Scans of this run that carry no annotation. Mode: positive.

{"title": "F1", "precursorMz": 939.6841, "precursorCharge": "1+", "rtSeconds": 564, "mz_array": [68.046, 88.075, 143.837, 143.924, 165.793, 189.190, 266.132, 269.955, 287.336, 291.360, 298.869, 352.381, 371.958, 378.353, 379.652, 403.473, 446.976, 454.429, 458.249, 629.763, 677.948, 680.338, 726.928, 762.003, 822.751, 849.578, 939.688], "intensity_array": [4, 7, 4, 4, 4, 4, 4, 4, 4, 5, 4, 4, 5, 3, 4, 4, 4, 4, 3, 13, 4, 4, 4, 4, 4, 4, 100]}

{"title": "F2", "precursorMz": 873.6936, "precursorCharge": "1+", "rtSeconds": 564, "mz_array": [114.989, 154.913, 166.008, 215.790, 268.916, 269.038, 298.820, 317.717, 318.668, 319.049, 321.074, 329.799, 400.111, 404.789, 471.756, 490.089, 513.604, 532.858, 532.916, 544.262, 571.544, 580.753, 601.240, 645.816, 777.845, 818.180, 873.687], "intensity_array": [4, 2, 5, 2, 3, 3, 3, 3, 4, 2, 3, 3, 2, 2, 3, 15, 3, 6, 3, 3, 3, 3, 3, 3, 4, 2, 100]}

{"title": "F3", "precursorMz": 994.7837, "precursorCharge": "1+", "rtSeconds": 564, "mz_array": [96.919, 109.065, 147.071, 201.186, 259.012, 295.236, 296.103, 311.238, 337.341, 369.273, 398.125, 425.205, 491.397, 502.869, 606.801, 614.418, 647.504, 648.523, 649.523, 697.507, 775.188, 811.049, 847.352, 858.690, 900.616, 902.562, 977.773, 994.778], "intensity_array": [8, 12, 10, 10, 6, 9, 13, 15, 11, 40, 7, 6, 7, 6, 18, 9, 58, 8, 100, 16, 6, 6, 15, 27, 6, 9, 8, 53]}

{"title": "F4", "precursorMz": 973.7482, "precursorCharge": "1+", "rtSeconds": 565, "mz_array": [45.045, 81.072, 161.125, 187.136, 208.264, 228.177, 351.220, 395.916, 498.548, 544.316, 560.257, 566.641, 623.497, 625.512, 626.512, 634.116, 645.471, 650.506, 717.490, 775.493, 807.013, 811.801, 825.471, 839.929, 855.754, 901.679, 959.231], "intensity_array": [100, 11, 10, 8, 3, 14, 9, 3, 7, 3, 3, 4, 4, 4, 3, 4, 32, 5, 8, 4, 3, 5, 3, 3, 5, 4, 5]}

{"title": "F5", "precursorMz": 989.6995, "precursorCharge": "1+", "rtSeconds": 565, "mz_array": [56.896, 73.918, 136.171, 272.298, 275.063, 296.926, 304.225, 381.198, 383.004, 487.899, 512.400, 524.373, 531.195, 580.187, 638.749, 702.946, 726.792, 731.863, 750.519, 793.122, 794.045, 841.444, 888.732, 918.511, 939.151, 978.586, 987.351, 989.693], "intensity_array": [1, 1, 1, 1, 1, 1, 1, 1, 1, 1, 1, 1, 1, 2, 1, 1, 1, 1, 1, 1, 3, 1, 1, 1, 1, 1, 1, 100]}

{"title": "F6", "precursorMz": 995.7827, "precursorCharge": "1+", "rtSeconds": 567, "mz_array": [45.047, 95.088, 147.114, 157.104, 182.106, 185.143, 199.146, 265.249, 272.248, 283.176, 311.227, 339.287, 393.326, 417.842, 552.480, 576.933, 647.481, 649.530, 650.520, 650.766, 651.522, 651.594, 652.563, 695.484, 787.600, 817.765, 959.767, 978.730], "intensity_array": [27, 10, 11, 34, 17, 6, 10, 12, 18, 22, 15, 29, 6, 8, 9, 10, 5, 74, 100, 7, 10, 10, 15, 15, 11, 7, 20, 13]}

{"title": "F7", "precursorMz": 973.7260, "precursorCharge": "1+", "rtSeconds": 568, "mz_array": [51.986, 102.951, 114.069, 131.097, 139.143, 150.134, 150.175, 180.099, 211.207, 215.180, 237.020, 269.085, 316.054, 340.973, 358.957, 365.317, 372.722, 383.651, 614.002, 627.519, 628.512, 645.478, 664.125, 695.484, 717.495, 894.181, 944.623, 973.728], "intensity_array": [1, 1, 4, 2, 1, 12, 2, 2, 1, 7, 1, 2, 1, 3, 3, 1, 1, 2, 1, 2, 2, 7, 1, 1, 8, 1, 3, 100]}

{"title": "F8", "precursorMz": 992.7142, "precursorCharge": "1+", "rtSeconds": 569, "mz_array": [61.901, 83.090, 135.856, 148.063, 254.991, 259.209, 260.208, 278.811, 281.995, 325.173, 328.340, 425.717, 433.290, 434.029, 540.062, 652.732, 657.775, 670.743, 675.468, 694.635, 731.491, 745.963, 775.852, 775.924, 919.537, 950.203, 981.043, 992.703], "intensity_array": [2, 16, 2, 14, 4, 2, 3, 2, 3, 2, 3, 9, 2, 3, 3, 3, 2, 6, 2, 6, 3, 2, 7, 3, 4, 6, 8, 100]}

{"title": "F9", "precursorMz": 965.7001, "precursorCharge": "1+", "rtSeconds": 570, "mz_array": [71.085, 113.134, 172.955, 215.111, 240.980, 327.871, 350.878, 377.261, 386.469, 418.658, 420.905, 435.406, 443.416, 459.498, 474.092, 478.266, 499.329, 586.666, 594.189, 620.417, 693.002, 719.716, 752.267, 791.393, 807.768, 938.130, 952.877, 965.692], "intensity_array": [5, 7, 2, 4, 4, 2, 2, 2, 3, 3, 6, 2, 7, 2, 4, 6, 2, 3, 2, 3, 11, 2, 2, 2, 8, 2, 3, 100]}

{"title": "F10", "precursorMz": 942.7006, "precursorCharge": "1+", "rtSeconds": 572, "mz_array": [50.902, 222.789, 246.236, 288.090, 397.880, 658.288, 671.355, 680.806, 774.527, 827.456, 874.713, 942.701], "intensity_array": [1, 1, 1, 1, 1, 1, 1, 1, 2, 1, 1, 100]}

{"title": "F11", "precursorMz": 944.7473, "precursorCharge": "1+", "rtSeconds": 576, "mz_array": [40.962, 79.056, 93.073, 107.080, 119.093, 129.078, 145.095, 149.130, 161.124, 162.887, 163.106, 163.142, 173.126, 187.119, 191.176, 201.164, 203.177, 227.178, 269.740, 305.171, 313.264, 341.238, 473.386, 519.161, 599.503, 623.495, 671.501, 928.747], "intensity_array": [17, 16, 9, 8, 7, 12, 19, 13, 8, 10, 9, 6, 15, 7, 7, 12, 14, 14, 9, 10, 17, 6, 6, 6, 100, 62, 32, 12]}

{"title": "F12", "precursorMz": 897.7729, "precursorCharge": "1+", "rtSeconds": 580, "mz_array": [81.067, 83.081, 113.092, 135.115, 139.104, 149.132, 175.147, 245.217, 261.217, 263.238, 264.238, 337.272, 598.488, 599.501, 600.506, 601.512, 602.518, 879.753, 880.744, 881.732, 897.762], "intensity_array": [6, 3, 3, 4, 3, 3, 2, 4, 3, 3, 3, 3, 2, 82, 100, 8, 2, 3, 25, 4, 7]}

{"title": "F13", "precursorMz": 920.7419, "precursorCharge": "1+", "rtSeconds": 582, "mz_array": [95.084, 105.065, 116.035, 123.112, 135.080, 135.110, 137.095, 151.141, 157.107, 161.131, 219.134, 227.186, 259.243, 287.234, 293.190, 337.265, 339.286, 501.382, 573.497, 575.500, 599.514, 601.520, 621.476, 623.505, 624.479, 625.516, 647.506, 885.641], "intensity_array": [52, 36, 22, 33, 21, 64, 27, 28, 45, 22, 26, 42, 21, 29, 30, 67, 41, 23, 61, 100, 57, 27, 55, 75, 27, 23, 26, 22]}

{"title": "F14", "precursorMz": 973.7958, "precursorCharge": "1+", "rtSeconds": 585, "mz_array": [45.045, 121.047, 160.972, 161.128, 172.114, 203.181, 260.023, 261.153, 267.204, 288.243, 327.819, 342.250, 391.231, 453.949, 470.309, 509.449, 584.650, 585.164, 624.520, 625.510, 650.520, 651.532, 652.144, 652.549, 668.320, 675.513, 675.569, 700.202], "intensity_array": [100, 11, 5, 10, 14, 14, 5, 6, 11, 4, 4, 15, 8, 5, 4, 12, 4, 10, 9, 13, 8, 12, 4, 20, 4, 11, 5, 4]}

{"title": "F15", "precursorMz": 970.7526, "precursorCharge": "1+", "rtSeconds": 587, "mz_array": [40.960, 81.070, 129.077, 141.996, 177.823, 266.793, 352.209, 368.884, 368.927, 369.259, 371.681, 503.965, 509.006, 570.707, 623.504, 624.512, 625.516, 626.519, 671.689, 696.742, 744.003, 783.109, 840.113, 902.764, 903.701, 913.188, 953.736, 962.531], "intensity_array": [35, 12, 29, 11, 12, 32, 10, 39, 19, 29, 11, 10, 10, 11, 24, 16, 100, 16, 11, 14, 13, 11, 16, 21, 14, 19, 86, 11]}

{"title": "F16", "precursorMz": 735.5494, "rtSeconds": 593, "mz_array": [46.945, 91.004, 112.872, 112.970, 133.158, 171.822, 226.952, 229.856, 229.941, 230.983, 237.013, 267.797, 275.339, 280.317, 286.928, 297.233, 302.116, 349.220, 562.681, 594.862, 622.279, 624.788, 662.115, 684.666, 685.553, 696.151, 698.731, 723.003], "intensity_array": [13, 6, 100, 5, 4, 4, 12, 4, 12, 4, 4, 4, 5, 10, 7, 5, 4, 13, 4, 4, 4, 4, 10, 4, 4, 4, 4, 4]}

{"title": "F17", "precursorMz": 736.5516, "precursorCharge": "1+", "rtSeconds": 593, "mz_array": [95.110, 177.953, 187.919, 188.015, 208.802, 254.827, 293.179, 293.305, 366.890, 380.291, 430.336, 488.115, 532.388, 542.081, 566.258, 567.569, 574.955, 604.327, 612.701, 613.398, 627.937, 665.000, 696.000, 704.086, 704.138, 730.676, 733.932, 734.197], "intensity_array": [26, 21, 50, 21, 19, 100, 51, 31, 18, 21, 19, 27, 42, 26, 39, 18, 18, 24, 18, 18, 58, 21, 35, 32, 26, 23, 19, 18]}

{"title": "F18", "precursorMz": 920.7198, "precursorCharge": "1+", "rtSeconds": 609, "mz_array": [89.061, 162.204, 172.095, 172.132, 196.198, 215.177, 288.827, 312.690, 319.748, 404.742, 406.285, 422.286, 445.981, 451.115, 472.052, 543.446, 564.608, 575.492, 577.537, 578.511, 639.461, 660.859, 672.784, 833.217, 836.769, 908.321, 915.833, 920.710], "intensity_array": [5, 2, 2, 2, 8, 11, 3, 3, 2, 2, 5, 3, 2, 2, 2, 2, 2, 7, 17, 2, 3, 2, 2, 2, 2, 2, 3, 100]}

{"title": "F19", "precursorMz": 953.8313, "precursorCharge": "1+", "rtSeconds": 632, "mz_array": [45.046, 57.912, 69.044, 69.950, 77.104, 203.168, 203.211, 205.090, 275.263, 281.349, 340.295, 342.309, 363.285, 372.006, 408.452, 535.600, 597.444, 603.540, 604.526, 605.471, 605.549, 606.548, 628.544, 653.558, 655.562, 746.324, 866.370, 944.758], "intensity_array": [100, 28, 57, 13, 10, 17, 13, 17, 15, 11, 20, 18, 63, 13, 13, 11, 11, 44, 16, 19, 11, 32, 13, 19, 14, 19, 13, 16]}

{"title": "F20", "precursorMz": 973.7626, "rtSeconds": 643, "mz_array": [83.083, 218.226, 284.857, 311.255, 320.042, 353.036, 383.675, 392.687, 413.257, 463.855, 467.386, 467.442, 631.612, 667.117, 667.563, 720.553, 731.335, 787.566, 855.057, 875.931, 885.203, 900.995, 905.757, 906.855, 925.819, 946.934, 953.626, 973.769], "intensity_array": [13, 1, 1, 4, 1, 1, 3, 1, 2, 2, 3, 2, 2, 5, 2, 2, 2, 1, 1, 2, 1, 1, 6, 1, 1, 1, 2, 100]}

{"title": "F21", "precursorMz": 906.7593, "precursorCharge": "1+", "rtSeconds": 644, "mz_array": [73.949, 89.906, 119.077, 147.051, 317.113, 367.256, 381.209, 405.312, 450.940, 579.522, 602.498, 607.393, 608.315, 619.430, 621.547, 622.480, 624.486, 626.517, 634.794, 650.508, 656.305, 679.459, 706.335, 710.775, 718.368, 770.643, 904.948, 906.759], "intensity_array": [1, 1, 1, 1, 2, 1, 1, 2, 1, 1, 1, 1, 1, 1, 1, 1, 2, 2, 5, 1, 1, 1, 1, 1, 1, 2, 1, 100]}

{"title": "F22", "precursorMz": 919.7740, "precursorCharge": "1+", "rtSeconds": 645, "mz_array": [142.812, 171.846, 210.890, 219.991, 220.063, 264.264, 319.681, 338.347, 338.398, 366.338, 426.808, 455.797, 466.010, 476.434, 533.296, 595.170, 614.195, 621.507, 667.891, 674.722, 688.206, 714.741, 736.876, 908.706, 919.779], "intensity_array": [1, 1, 1, 23, 1, 3, 1, 2, 1, 3, 3, 1, 1, 1, 2, 1, 1, 1, 1, 1, 1, 1, 1, 1, 100]}

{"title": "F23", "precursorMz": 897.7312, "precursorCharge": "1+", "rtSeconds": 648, "mz_array": [121.152, 132.007, 197.851, 208.088, 276.928, 281.782, 285.944, 365.999, 368.022, 369.204, 416.194, 436.198, 457.723, 482.976, 496.769, 541.465, 556.462, 576.498, 593.825, 599.518, 600.498, 642.384, 749.466, 761.512, 829.715, 897.726], "intensity_array": [2, 2, 2, 2, 2, 2, 2, 6, 3, 2, 3, 2, 2, 2, 2, 2, 2, 3, 2, 4, 7, 2, 2, 2, 14, 100]}

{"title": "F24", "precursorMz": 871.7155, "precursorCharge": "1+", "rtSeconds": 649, "mz_array": [72.972, 102.980, 108.957, 113.067, 134.047, 203.187, 305.287, 349.901, 359.916, 399.351, 400.853, 401.927, 428.307, 437.890, 444.841, 452.494, 457.456, 461.877, 514.241, 515.482, 560.909, 589.999, 645.254, 706.768, 725.273, 763.524, 862.554, 871.718], "intensity_array": [3, 3, 4, 13, 6, 4, 7, 4, 3, 7, 6, 5, 7, 3, 4, 3, 5, 6, 4, 8, 3, 7, 3, 7, 4, 3, 8, 100]}

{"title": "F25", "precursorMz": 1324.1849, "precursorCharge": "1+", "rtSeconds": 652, "mz_array": [68.049, 181.805, 244.220, 386.163, 409.459, 514.303, 521.377, 532.797, 602.898, 666.224, 673.579, 673.739, 674.597, 675.017, 677.231, 684.934, 699.598, 705.060, 818.597, 850.949, 903.530, 931.291, 955.483, 1022.471, 1125.416, 1137.230, 1170.290, 1182.495], "intensity_array": [3, 2, 2, 2, 3, 5, 2, 3, 5, 2, 100, 3, 22, 2, 3, 4, 14, 5, 3, 3, 3, 3, 2, 2, 10, 3, 2, 3]}

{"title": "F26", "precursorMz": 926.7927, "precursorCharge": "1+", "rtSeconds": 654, "mz_array": [40.964, 72.063, 113.888, 119.061, 132.995, 175.143, 183.046, 253.726, 257.749, 276.857, 285.226, 295.234, 333.860, 402.826, 430.100, 450.772, 545.495, 579.537, 579.626, 580.548, 599.281, 601.501, 625.511, 651.162, 652.570, 679.518, 748.199, 787.278], "intensity_array": [28, 6, 5, 6, 9, 11, 5, 6, 5, 5, 18, 15, 16, 16, 6, 6, 6, 100, 7, 6, 8, 22, 37, 5, 6, 7, 5, 7]}

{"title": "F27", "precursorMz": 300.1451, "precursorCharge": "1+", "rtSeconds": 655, "mz_array": [80.046, 93.056, 99.918, 106.064, 118.999, 180.027, 208.055, 227.080, 254.211, 260.736, 265.142, 282.139, 285.331], "intensity_array": [16, 20, 5, 100, 7, 13, 13, 4, 4, 4, 4, 4, 6]}

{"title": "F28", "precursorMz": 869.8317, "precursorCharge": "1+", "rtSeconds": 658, "mz_array": [581.534, 582.549, 583.559, 584.570, 585.563], "intensity_array": [3, 100, 12, 29, 2]}

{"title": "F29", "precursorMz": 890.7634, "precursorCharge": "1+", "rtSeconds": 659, "mz_array": [90.053, 94.981, 125.110, 147.142, 240.258, 335.697, 340.302, 349.873, 399.159, 544.139, 563.504, 581.339, 589.519, 589.932, 591.541, 593.530, 601.185, 603.531, 603.954, 654.611, 664.581, 695.226, 791.505, 827.109, 845.864, 855.287, 855.396, 890.756], "intensity_array": [1, 1, 1, 1, 3, 1, 2, 1, 1, 2, 3, 1, 3, 2, 18, 7, 2, 12, 2, 1, 1, 3, 1, 1, 1, 2, 1, 100]}

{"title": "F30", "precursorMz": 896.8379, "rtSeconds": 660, "mz_array": [45.046, 85.106, 307.853, 337.765, 383.129, 386.961, 439.808, 517.216, 517.505, 537.622, 559.667, 562.618, 599.497, 613.506], "intensity_array": [100, 5, 3, 3, 2, 9, 5, 4, 2, 2, 4, 2, 6, 3]}

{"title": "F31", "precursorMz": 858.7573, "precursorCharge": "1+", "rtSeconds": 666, "mz_array": [45.044, 159.995, 168.101, 171.097, 207.132, 214.998, 238.765, 240.236, 272.099, 310.206, 313.920, 338.154, 392.880, 415.362, 421.907, 426.760, 543.058, 554.792, 556.118, 598.481, 628.440, 632.421, 632.463, 659.439, 760.768, 760.897, 841.227, 858.758], "intensity_array": [2, 2, 3, 12, 3, 5, 4, 3, 2, 2, 3, 2, 8, 3, 4, 4, 3, 8, 2, 3, 2, 3, 2, 3, 12, 3, 3, 100]}

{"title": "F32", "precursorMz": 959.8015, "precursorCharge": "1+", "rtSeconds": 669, "mz_array": [76.002, 158.082, 184.043, 191.160, 204.861, 230.120, 259.883, 259.922, 274.188, 306.715, 317.389, 430.313, 530.480, 544.570, 549.756, 556.606, 561.438, 574.812, 615.017, 667.596, 668.990, 832.126, 862.821, 880.302, 883.272, 916.874, 941.720, 959.807], "intensity_array": [3, 7, 3, 9, 4, 3, 5, 3, 3, 3, 3, 6, 3, 3, 3, 3, 4, 3, 4, 4, 10, 3, 3, 3, 3, 3, 3, 100]}

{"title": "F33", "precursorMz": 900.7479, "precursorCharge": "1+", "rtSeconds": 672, "mz_array": [83.878, 122.853, 202.197, 241.765, 313.828, 331.825, 339.095, 382.800, 419.736, 459.485, 509.329, 510.419, 567.856, 603.528, 699.275, 712.291, 809.985, 811.915, 826.002, 830.995, 896.826, 900.747], "intensity_array": [1, 1, 1, 1, 1, 1, 1, 3, 1, 1, 1, 1, 1, 3, 1, 1, 1, 3, 1, 1, 1, 100]}

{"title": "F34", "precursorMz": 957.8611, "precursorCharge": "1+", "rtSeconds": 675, "mz_array": [45.045, 81.069, 109.097, 135.114, 141.133, 155.966, 243.213, 317.307, 322.031, 387.950, 529.322, 534.935, 594.008, 599.525, 601.493, 604.540, 606.316, 633.576, 657.591, 658.581, 659.587, 660.593, 661.919, 666.978, 704.965, 756.763, 794.903, 847.218], "intensity_array": [100, 35, 17, 8, 22, 9, 8, 8, 7, 8, 15, 16, 8, 8, 28, 17, 11, 9, 15, 9, 18, 46, 13, 13, 22, 13, 12, 9]}

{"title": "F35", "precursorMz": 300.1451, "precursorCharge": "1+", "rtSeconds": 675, "mz_array": [67.044, 69.900, 91.056, 93.059, 94.063, 106.064, 246.252, 255.109, 258.220, 280.954], "intensity_array": [5, 2, 19, 92, 15, 100, 3, 2, 2, 2]}

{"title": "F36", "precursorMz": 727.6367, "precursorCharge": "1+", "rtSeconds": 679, "mz_array": [51.037, 75.952, 147.114, 147.146, 213.115, 226.902, 250.889, 295.858, 302.155, 312.193, 359.276, 361.304, 361.356, 361.406, 364.988, 369.392, 391.057, 455.784, 464.783, 637.138, 649.537, 663.563, 724.717, 727.633], "intensity_array": [2, 1, 14, 2, 2, 4, 1, 1, 1, 6, 5, 20, 3, 2, 3, 1, 6, 13, 1, 1, 1, 1, 1, 100]}

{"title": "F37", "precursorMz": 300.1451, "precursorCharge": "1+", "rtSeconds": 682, "mz_array": [40.912, 78.985, 90.963, 93.056, 93.081, 106.065, 107.112, 118.998, 119.044, 140.059, 165.158, 178.017, 193.780, 207.013, 208.056, 218.201, 224.043, 234.844, 283.251], "intensity_array": [12, 5, 11, 26, 3, 100, 12, 9, 2, 2, 2, 27, 3, 2, 4, 2, 3, 4, 6]}

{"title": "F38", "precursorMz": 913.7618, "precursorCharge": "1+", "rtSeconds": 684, "mz_array": [41.961, 69.046, 76.037, 101.046, 101.875, 109.099, 124.982, 130.940, 160.111, 177.785, 195.804, 247.877, 298.939, 388.807, 433.526, 440.121, 501.903, 516.486, 529.132, 531.610, 552.087, 629.146, 677.763, 681.782, 770.365, 779.480, 904.447, 913.752], "intensity_array": [4, 18, 3, 5, 4, 17, 3, 4, 5, 4, 4, 4, 3, 6, 3, 12, 3, 3, 3, 8, 3, 3, 6, 4, 5, 4, 3, 100]}

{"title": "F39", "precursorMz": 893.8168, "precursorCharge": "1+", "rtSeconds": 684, "mz_array": [97.102, 105.964, 110.027, 127.843, 238.179, 279.944, 297.857, 317.789, 337.890, 355.883, 476.961, 526.937, 578.497, 587.264, 590.544, 591.540, 592.523, 593.544, 594.444, 595.372, 605.566, 619.547, 620.567, 785.151, 834.908, 857.789, 885.172, 889.719], "intensity_array": [21, 13, 13, 16, 14, 28, 13, 37, 13, 13, 20, 13, 63, 14, 24, 74, 57, 13, 27, 21, 32, 100, 21, 14, 14, 27, 18, 35]}

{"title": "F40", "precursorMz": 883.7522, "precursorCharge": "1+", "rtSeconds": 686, "mz_array": [95.087, 146.194, 173.843, 194.809, 199.852, 219.757, 268.136, 319.090, 329.121, 329.986, 342.085, 344.373, 374.687, 396.076, 441.154, 470.289, 581.114, 584.677, 587.403, 716.883, 742.411, 754.789, 780.470, 784.995, 790.600, 806.491, 849.811, 881.859], "intensity_array": [100, 49, 21, 23, 19, 19, 20, 21, 19, 19, 32, 19, 21, 25, 33, 20, 38, 23, 21, 21, 27, 19, 41, 22, 21, 21, 33, 35]}

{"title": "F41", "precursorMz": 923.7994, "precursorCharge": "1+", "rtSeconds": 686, "mz_array": [270.992, 321.161, 355.067, 371.138, 388.681, 398.228, 420.985, 472.855, 488.000, 509.368, 510.989, 512.966, 514.176, 575.574, 592.841, 594.832, 624.603, 641.546, 667.554, 710.040, 757.680, 769.170, 780.185, 838.128, 864.694, 893.836, 895.359, 923.803], "intensity_array": [4, 4, 4, 2, 2, 2, 2, 8, 2, 3, 2, 2, 3, 2, 7, 2, 5, 2, 16, 2, 4, 2, 4, 6, 6, 2, 3, 100]}

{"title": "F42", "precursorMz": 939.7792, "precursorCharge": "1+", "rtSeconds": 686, "mz_array": [141.169, 145.911, 152.067, 227.011, 311.817, 328.756, 387.775, 412.079, 457.387, 470.397, 492.961, 594.568, 623.138, 632.493, 647.514, 687.553, 702.240, 706.738, 724.328, 725.353, 730.558, 749.763, 827.368, 854.672, 871.775, 922.815, 934.472, 939.767], "intensity_array": [11, 6, 4, 3, 17, 4, 3, 3, 6, 3, 3, 10, 4, 4, 8, 3, 4, 5, 4, 9, 4, 4, 4, 7, 13, 3, 6, 100]}

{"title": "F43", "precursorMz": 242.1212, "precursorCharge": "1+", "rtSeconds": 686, "mz_array": [46.926, 55.054, 78.031, 78.059, 93.057, 106.067, 107.066, 119.075, 146.891, 150.032, 158.089, 158.129, 163.047, 166.031, 166.069, 170.094, 193.912, 207.169, 217.998, 237.896], "intensity_array": [3, 55, 34, 6, 61, 100, 6, 3, 3, 13, 9, 4, 12, 22, 9, 9, 3, 4, 3, 3]}

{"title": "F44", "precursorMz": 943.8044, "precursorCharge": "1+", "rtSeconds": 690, "mz_array": [85.921, 211.231, 238.827, 246.965, 260.876, 283.815, 286.838, 292.302, 293.861, 297.768, 336.921, 358.369, 388.976, 435.165, 444.115, 459.361, 495.777, 536.818, 647.060, 648.593, 656.538, 666.836, 765.700, 774.836, 846.084, 860.158, 893.031, 943.811], "intensity_array": [12, 7, 7, 8, 8, 11, 7, 14, 17, 13, 23, 14, 8, 10, 7, 7, 10, 33, 9, 17, 7, 7, 12, 7, 14, 7, 7, 100]}

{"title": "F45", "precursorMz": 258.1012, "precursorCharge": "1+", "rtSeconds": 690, "mz_array": [52.029, 77.038, 77.062, 93.058, 99.039, 106.068, 106.099, 110.056, 110.078, 131.902, 143.829, 168.043, 223.829, 246.306, 256.258], "intensity_array": [57, 58, 6, 31, 35, 100, 13, 14, 6, 4, 3, 38, 5, 4, 5]}

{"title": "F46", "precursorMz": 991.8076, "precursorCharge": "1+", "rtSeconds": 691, "mz_array": [45.963, 68.087, 133.085, 136.158, 154.878, 198.782, 199.114, 199.191, 223.919, 262.893, 265.798, 305.168, 311.287, 347.749, 491.712, 549.487, 554.643, 564.757, 649.279, 668.855, 693.651, 706.006, 788.291, 790.840, 866.620, 923.601, 923.687, 989.802], "intensity_array": [14, 16, 27, 48, 20, 16, 79, 17, 15, 16, 14, 14, 50, 18, 16, 16, 16, 72, 58, 14, 34, 14, 16, 21, 100, 52, 18, 14]}

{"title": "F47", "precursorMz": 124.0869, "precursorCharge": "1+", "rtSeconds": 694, "mz_array": [40.019, 40.045, 42.037, 98.928, 116.978, 124.085], "intensity_array": [100, 5, 37, 5, 7, 26]}

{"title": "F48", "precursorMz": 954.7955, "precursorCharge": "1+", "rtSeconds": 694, "mz_array": [135.167, 186.780, 267.243, 324.861, 344.991, 370.143, 383.230, 430.529, 433.096, 442.772, 451.346, 556.726, 605.626, 610.782, 615.675, 622.707, 630.948, 637.385, 638.400, 651.311, 666.981, 683.164, 765.240, 861.658, 905.343, 940.117, 954.796], "intensity_array": [4, 5, 9, 7, 5, 3, 5, 3, 4, 4, 3, 5, 4, 3, 4, 11, 5, 6, 5, 28, 4, 5, 6, 4, 19, 3, 100]}

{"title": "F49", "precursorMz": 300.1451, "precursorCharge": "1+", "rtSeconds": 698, "mz_array": [66.046, 75.049, 90.883, 93.060, 106.066, 107.067, 108.077, 133.104, 133.131, 150.035, 155.988, 168.035, 210.032, 212.126, 233.844, 237.834, 277.020, 282.130, 291.321], "intensity_array": [10, 3, 3, 34, 100, 10, 41, 4, 4, 18, 4, 4, 5, 5, 2, 3, 3, 9, 3]}

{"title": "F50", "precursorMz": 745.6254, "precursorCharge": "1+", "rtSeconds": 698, "mz_array": [44.036, 57.065, 78.980, 138.088, 153.023, 159.070, 198.037, 232.102, 243.779, 261.275, 345.033, 389.689, 407.022, 410.238, 416.240, 437.734, 463.308, 530.904, 586.077, 599.127, 615.340, 615.459, 617.229, 625.616, 646.158, 671.758, 694.332], "intensity_array": [17, 15, 15, 17, 30, 100, 17, 22, 15, 15, 17, 22, 22, 22, 15, 15, 35, 15, 21, 22, 59, 13, 15, 23, 51, 16, 17]}

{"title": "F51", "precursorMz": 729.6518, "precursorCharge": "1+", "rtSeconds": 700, "mz_array": [48.062, 93.021, 111.112, 149.124, 173.203, 190.829, 221.993, 229.200, 249.208, 250.197, 304.055, 311.096, 348.745, 361.307, 361.382, 369.828, 372.672, 515.310, 569.040, 578.900, 591.684, 601.068, 622.619, 668.558, 718.129, 719.343, 719.638, 729.648], "intensity_array": [1, 2, 5, 4, 1, 1, 1, 2, 1, 1, 1, 1, 1, 17, 1, 2, 2, 1, 1, 1, 1, 1, 5, 1, 2, 1, 1, 100]}

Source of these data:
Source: Mus musculus
Preparation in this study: Plasma lipidomics by CSH column LC-QTOF (Agilent 6530B), positive mode, MS/MS of pooled samples.
Strain: NOD
Method: CSH lipidomics, positive mode, MS/MS, Agilent 6530B QTOF
Material: plasma
Health: diabetic
Data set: Metabolomics Workbench ST000075 - GNPS - Combined Metabolomics and Lipidomics of Type 1 Diabetes (QTOF)
Repository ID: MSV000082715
